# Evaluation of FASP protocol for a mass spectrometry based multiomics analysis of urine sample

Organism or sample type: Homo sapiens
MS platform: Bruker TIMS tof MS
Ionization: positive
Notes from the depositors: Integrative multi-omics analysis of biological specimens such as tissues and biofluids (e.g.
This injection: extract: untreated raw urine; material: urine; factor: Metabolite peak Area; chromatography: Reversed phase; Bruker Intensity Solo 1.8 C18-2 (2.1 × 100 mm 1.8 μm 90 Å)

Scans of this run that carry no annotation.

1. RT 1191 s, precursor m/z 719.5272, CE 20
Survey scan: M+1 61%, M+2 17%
40.960:9 59.048:12 71.033:3 118.955:11 184.072:7 185.810:3 188.168:12 216.885:3 225.110:8 265.136:9 331.217:9 349.191:4 349.229:32 350.232:14 351.208:48 352.212:10 353.221:9 354.234:5 375.053:10 547.079:7 615.490:16 631.467:16 632.463:7 672.586:9 691.153:9 717.518:36 717.570:94 719.526:100

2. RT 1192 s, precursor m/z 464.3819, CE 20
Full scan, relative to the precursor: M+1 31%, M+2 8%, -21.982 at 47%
233.967:1 323.136:1 332.216:1 350.132:1 392.311:1 405.346:2 445.401:1 464.381:100

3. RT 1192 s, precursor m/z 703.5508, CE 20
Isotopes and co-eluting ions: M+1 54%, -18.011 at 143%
57.068:4 333.199:44 334.201:10 335.214:67 336.218:10 337.222:2 701.537:45 703.551:100

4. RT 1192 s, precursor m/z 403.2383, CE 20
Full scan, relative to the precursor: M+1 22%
100.905:3 166.136:3 181.976:3 186.241:3 207.006:3 218.890:3 219.142:9 229.877:3 245.157:3 326.335:14 338.137:3 365.956:3 403.239:100

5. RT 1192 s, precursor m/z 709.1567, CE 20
46.065:80 46.075:13 187.143:14 189.160:11 274.256:11 295.225:33 341.203:8 342.207:8 369.345:35 439.199:10 495.261:15 496.262:10 505.006:6 540.330:6 551.311:14 552.323:9 553.324:25 559.401:5 607.391:11 608.410:7 663.442:8 664.453:12 707.156:100 707.204:6 707.258:7 707.478:19 707.562:8 709.154:82

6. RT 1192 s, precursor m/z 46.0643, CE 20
45.948:100

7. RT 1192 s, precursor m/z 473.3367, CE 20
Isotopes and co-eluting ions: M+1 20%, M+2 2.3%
57.070:38 61.986:31 87.114:4 136.048:17 158.988:4 165.992:4 168.133:9 219.192:4 269.950:4 270.020:16 289.290:4 292.013:4 301.281:4 318.035:4 341.214:4 344.736:4 358.038:14 361.220:13 399.843:4 403.042:4 407.469:4 413.261:16 414.272:9 440.282:16 473.338:100

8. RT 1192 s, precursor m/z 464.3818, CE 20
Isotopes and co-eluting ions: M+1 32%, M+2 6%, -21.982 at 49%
74.095:1 111.039:1 211.007:1 315.726:1 349.861:1 383.095:1 399.013:1 464.381:100

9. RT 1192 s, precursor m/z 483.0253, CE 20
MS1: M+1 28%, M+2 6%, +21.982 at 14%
45.033:12 72.912:3 84.116:3 96.892:3 115.913:3 127.970:3 134.999:12 164.919:14 166.912:9 202.987:3 225.815:3 228.214:3 236.958:3 248.733:3 251.039:3 319.281:3 344.993:27 392.441:3 403.068:53 404.078:5 420.371:13 430.433:3 471.373:3 477.700:3 481.270:9 481.356:11 481.377:9 483.026:100

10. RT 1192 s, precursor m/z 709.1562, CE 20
46.064:100 147.115:4 161.130:15 175.148:6 177.111:6 185.153:4 219.209:7 230.196:6 244.211:6 259.241:6 295.223:12 341.206:4 369.346:26 370.354:12 375.245:5 408.298:4 439.194:7 495.260:11 496.259:10 571.653:5 642.562:5 663.443:6 664.451:8 707.157:84 707.482:3 709.158:59

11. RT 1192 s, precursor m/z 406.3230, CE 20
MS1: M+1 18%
160.146:5 214.915:5 220.208:5 221.170:22 232.101:5 247.988:5 336.679:5 360.320:100 361.324:55 364.907:30 374.347:6 406.327:65

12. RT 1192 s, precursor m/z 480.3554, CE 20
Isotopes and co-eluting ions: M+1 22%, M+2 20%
63.068:14 96.855:11 164.918:100 168.983:26 170.126:11 170.999:44 188.839:11 214.987:11 235.125:38 241.985:11 276.342:11 307.183:36 309.792:11 344.997:42 348.417:11 355.321:11 370.313:11 373.703:11 401.857:11 403.073:76 410.447:11 421.080:26 435.443:11 438.148:18 446.413:11 461.139:15 480.353:92

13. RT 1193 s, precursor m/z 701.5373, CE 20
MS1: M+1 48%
149.128:2 333.198:66 334.203:12 335.214:46 336.217:9 429.082:3 701.537:100

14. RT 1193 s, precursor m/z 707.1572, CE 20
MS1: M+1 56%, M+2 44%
40.960:5 46.065:38 46.074:9 61.039:6 105.067:7 135.116:5 159.115:5 161.129:10 201.159:5 247.085:6 295.219:15 325.305:6 335.214:14 336.217:21 337.221:12 339.194:8 341.205:11 369.346:17 370.350:6 374.352:6 403.070:7 411.466:8 439.197:11 496.268:6 663.447:15 702.210:5 705.558:56 707.156:100

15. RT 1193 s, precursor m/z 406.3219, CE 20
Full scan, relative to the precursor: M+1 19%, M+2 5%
40.961:28 55.951:8 62.094:8 71.942:8 72.987:8 77.967:8 82.946:19 84.090:8 102.007:8 142.935:31 276.011:8 284.936:8 312.276:8 316.311:8 339.764:8 360.321:97 361.325:47 406.324:100

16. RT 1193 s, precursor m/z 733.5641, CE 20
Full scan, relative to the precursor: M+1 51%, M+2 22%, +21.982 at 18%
40.961:8 46.064:23 184.070:6 309.162:8 333.199:4 365.224:100 366.231:18 480.274:8 521.388:8 534.343:4 547.403:5 555.183:7 704.484:10 731.443:4 731.510:6 731.596:7 733.563:83

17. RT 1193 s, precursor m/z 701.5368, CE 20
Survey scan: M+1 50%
147.062:3 217.197:2 223.061:3 333.198:79 334.203:13 335.213:54 336.216:12 355.063:3 371.095:5 701.537:100

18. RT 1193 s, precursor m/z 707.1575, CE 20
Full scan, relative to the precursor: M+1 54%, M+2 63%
46.064:49 55.052:5 67.054:6 109.098:8 124.118:4 207.026:6 247.244:3 295.223:12 335.212:18 337.221:6 339.187:3 339.227:4 353.073:4 369.346:8 370.350:8 439.192:8 440.199:3 495.262:3 550.386:3 597.695:4 607.371:5 663.431:3 664.444:6 664.569:4 705.515:6 705.558:61 705.596:3 707.158:100

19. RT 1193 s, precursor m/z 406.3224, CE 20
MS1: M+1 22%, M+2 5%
108.941:4 115.149:4 122.010:4 126.161:4 132.843:4 142.953:4 153.077:4 167.962:5 175.215:4 190.224:4 196.078:4 238.183:24 284.090:4 331.746:4 352.090:4 360.317:100 361.316:13 361.426:17 363.953:4 365.911:12 374.025:4 406.324:88

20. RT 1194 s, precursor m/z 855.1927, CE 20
115.110:7 134.823:1 147.064:5 190.779:1 217.924:1 238.834:1 295.215:5 374.094:4 413.263:6 414.286:5 446.114:3 447.114:3 464.380:22 464.421:2 465.227:5 465.385:10 601.495:4 659.473:5 721.480:2 752.573:3 785.566:3 786.726:5 808.572:10 830.549:4 835.653:2 853.347:7 853.638:2 855.190:100

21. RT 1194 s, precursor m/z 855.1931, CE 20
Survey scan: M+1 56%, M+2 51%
65.947:1 135.007:3 199.775:1 218.815:1 233.732:1 242.066:8 243.074:4 281.057:5 308.289:1 359.213:3 372.097:10 373.094:5 374.092:5 414.263:7 415.990:1 463.333:3 464.380:15 465.380:3 466.381:5 467.382:4 600.490:5 611.468:4 740.447:6 750.557:3 780.549:3 808.582:5 848.530:3 855.194:100

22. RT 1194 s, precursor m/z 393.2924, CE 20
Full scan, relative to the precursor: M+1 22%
50.018:4 50.989:4 57.068:24 58.073:28 111.964:4 121.026:20 149.021:100 150.022:10 197.012:4 203.202:4 209.123:4 210.197:4 220.057:9 268.299:4 292.306:4 299.277:4 309.284:4 314.892:4 323.100:4 334.043:4 354.853:4 393.289:57

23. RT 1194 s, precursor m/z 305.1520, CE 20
41.038:64 44.780:39 48.646:10 53.524:10 58.040:10 58.065:44 60.206:10 62.680:10 64.283:10 83.494:10 87.259:10 91.053:59 94.102:10 94.200:10 96.117:10 100.300:10 173.076:32 191.481:11 212.235:55 302.152:11 305.154:100

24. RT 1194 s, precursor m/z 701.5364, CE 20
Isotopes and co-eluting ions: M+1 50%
73.046:3 121.099:2 266.997:2 281.046:3 333.198:58 334.201:11 335.213:63 336.218:6 356.067:2 371.092:4 699.523:3 701.537:100

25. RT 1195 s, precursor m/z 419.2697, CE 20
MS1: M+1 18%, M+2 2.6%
52.999:2 60.044:2 63.071:1 90.865:1 92.101:1 109.098:3 126.150:1 127.033:3 182.993:1 186.205:1 225.112:1 318.832:1 328.191:1 333.165:1 374.271:1 381.988:1 399.214:1 419.270:100

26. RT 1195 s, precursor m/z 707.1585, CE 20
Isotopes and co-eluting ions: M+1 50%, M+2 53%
46.064:39 47.061:3 159.117:2 195.093:2 210.031:2 256.260:3 268.997:3 295.225:4 296.228:2 335.217:11 336.218:6 337.196:5 337.217:9 357.065:2 369.347:11 370.351:6 432.709:4 439.203:3 495.259:5 551.319:4 663.450:2 663.555:3 704.561:3 705.503:6 705.562:50 705.599:3 705.624:6 707.157:100

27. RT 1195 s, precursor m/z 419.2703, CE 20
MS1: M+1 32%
43.054:3 58.073:3 59.988:5 63.890:1 127.033:2 155.065:3 209.847:1 214.176:1 224.025:2 239.262:1 265.296:1 287.769:1 293.136:2 344.222:2 363.748:1 372.446:1 372.974:1 415.830:1 419.271:100

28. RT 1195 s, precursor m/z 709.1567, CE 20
46.066:19 47.067:4 161.133:3 177.166:3 191.064:3 243.207:6 259.230:5 261.254:4 295.223:6 300.267:3 341.205:5 343.224:4 369.347:11 371.352:4 428.416:4 441.275:4 607.382:4 663.443:4 674.467:4 707.157:100 707.202:5 707.440:6 709.156:65

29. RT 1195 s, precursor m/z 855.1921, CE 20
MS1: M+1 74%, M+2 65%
109.995:1 170.152:4 292.099:1 293.939:1 310.047:1 311.721:1 328.149:1 332.886:1 341.010:3 349.068:1 356.033:1 373.104:3 375.092:3 413.281:3 445.113:4 464.387:15 465.382:3 466.383:2 719.546:4 729.966:3 746.124:1 746.574:3 758.397:1 772.483:1 834.556:2 836.658:2 853.023:12 855.194:100

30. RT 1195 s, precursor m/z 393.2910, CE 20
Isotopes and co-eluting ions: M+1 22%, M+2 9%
40.966:15 55.060:4 56.961:23 121.026:24 121.038:18 149.019:53 150.025:68 151.023:23 165.925:4 171.214:4 172.112:20 210.202:4 262.890:4 264.091:4 285.284:4 334.080:4 393.289:100
